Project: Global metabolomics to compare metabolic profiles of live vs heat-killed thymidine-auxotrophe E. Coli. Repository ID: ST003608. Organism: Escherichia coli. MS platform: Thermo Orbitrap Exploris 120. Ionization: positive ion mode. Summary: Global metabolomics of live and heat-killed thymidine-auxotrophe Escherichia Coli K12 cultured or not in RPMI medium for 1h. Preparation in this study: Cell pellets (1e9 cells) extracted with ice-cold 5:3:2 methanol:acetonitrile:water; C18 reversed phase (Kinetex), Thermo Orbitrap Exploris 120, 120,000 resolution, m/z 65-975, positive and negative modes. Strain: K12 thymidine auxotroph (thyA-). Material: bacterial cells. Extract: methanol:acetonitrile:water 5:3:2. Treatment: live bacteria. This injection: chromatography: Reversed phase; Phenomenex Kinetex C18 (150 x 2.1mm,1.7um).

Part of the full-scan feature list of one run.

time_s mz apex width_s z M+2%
225 318.908 1.9e5 4 - -
225 100.932 1.7e5 3 - -
225 433.819 1.7e5 3 - -
225 124.544 1.4e5 1 - -
225 394.230 1.3e5 2 - -
225 131.035 9.1e5 1 - -
225 154.486 6.1e5 2 - -
225 288.892 5.6e5 1 - -
225 174.999 4.0e5 2 - -
225 177.981 3.6e5 4 - -
225 157.988 3.4e5 3 - -
225 133.031 3.1e5 4 - -
225 371.738 3.1e5 2 - -
225 164.994 3.1e5 3 - -
225 354.136 2.9e5 3 - -
225 101.011 2.9e5 9 - -
225 546.489 2.8e5 3 - -
225 182.022 2.7e5 3 - -
225 416.793 2.5e5 2 - -
225 303.904 2.0e5 4 - -
225 121.534 2.0e5 2 - -
225 206.018 1.9e5 4 - -
225 144.989 1.9e5 2 - -
225 153.959 1.8e5 4 - -
225 83.039 1.8e5 4 - -
225 79.018 1.7e5 4 - -
225 74.032 1.5e5 4 - -
225 393.230 1.5e5 2 - -
225 231.958 1.4e5 2 - -
225 69.495 1.2e5 2 - -
226 101.509 7.9e5 4 - -
226 119.528 7.5e5 3 - -
226 184.485 7.4e5 2 2 -
226 129.536 6.3e5 4 - -
226 101.071 6.1e5 2 - -
226 78.999 4.7e5 2 - -
226 119.029 4.6e5 5 - -
226 91.028 4.4e5 2 - -
226 417.294 4.3e5 3 2 -
226 183.982 3.3e5 8 - -
226 82.022 3.2e5 2 - -
226 102.509 2.7e5 2 - -
226 120.037 2.5e5 2 - -
226 133.030 2.1e5 2 - -
226 109.524 1.1e6 8 - -
226 92.504 9.0e5 2 - -
226 224.012 8.8e5 6 - -
226 285.894 7.7e5 4 - -
226 119.514 6.4e5 2 - -
226 326.920 6.1e5 4 - -
226 395.778 4.7e5 4 - -
226 163.491 4.2e5 2 - -
226 359.819 4.0e5 3 - -
226 102.533 3.9e5 2 - -
226 398.286 3.5e5 3 - -
226 122.964 3.5e5 4 - -
226 92.006 2.5e5 2 - -
226 395.276 2.3e5 4 - -
226 326.937 2.0e5 4 - -
226 197.001 1.9e5 4 - -
226 196.017 1.0e6 9 - -
226 87.004 8.9e5 40 - -
226 200.996 8.8e5 16 - -
226 200.972 8.3e5 7 - -
226 125.964 5.2e5 3 - -
226 372.717 5.1e5 3 - -
226 97.969 5.0e5 2 - -
226 131.022 4.2e5 2 - -
226 246.862 3.9e5 2 - -
226 123.049 3.9e5 3 - -
226 313.929 3.5e5 5 - -
226 154.475 3.4e5 4 - -
226 400.238 3.4e5 3 - -
226 168.976 2.9e5 3 - -
226 196.994 2.8e5 5 - -
226 234.460 2.8e5 2 - -
226 118.017 2.8e5 2 - -
226 181.993 2.5e5 3 - -
226 70.991 2.5e5 4 - -
226 179.985 2.5e5 3 - -
226 155.975 2.4e5 7 - -
226 144.957 1.7e5 2 - -
227 178.991 8.6e5 5 - -
227 175.492 7.4e5 2 - -
227 83.060 5.3e5 2 - -
227 172.006 4.8e5 19 - -
227 193.504 3.5e5 2 - -
227 155.987 3.4e5 9 - -
227 166.991 3.1e5 3 - -
227 139.527 3.1e5 1 - -
227 96.515 3.0e5 3 - -
227 271.895 2.8e5 3 - -
227 67.996 2.7e5 3 - -
227 133.975 1.7e5 2 - -
227 131.035 1.1e6 3 - -
227 139.963 1.1e6 6 - -
227 131.023 5.0e5 2 - -
227 213.946 4.8e5 5 - -
227 202.016 3.8e5 5 - -
227 134.530 3.4e5 3 - -
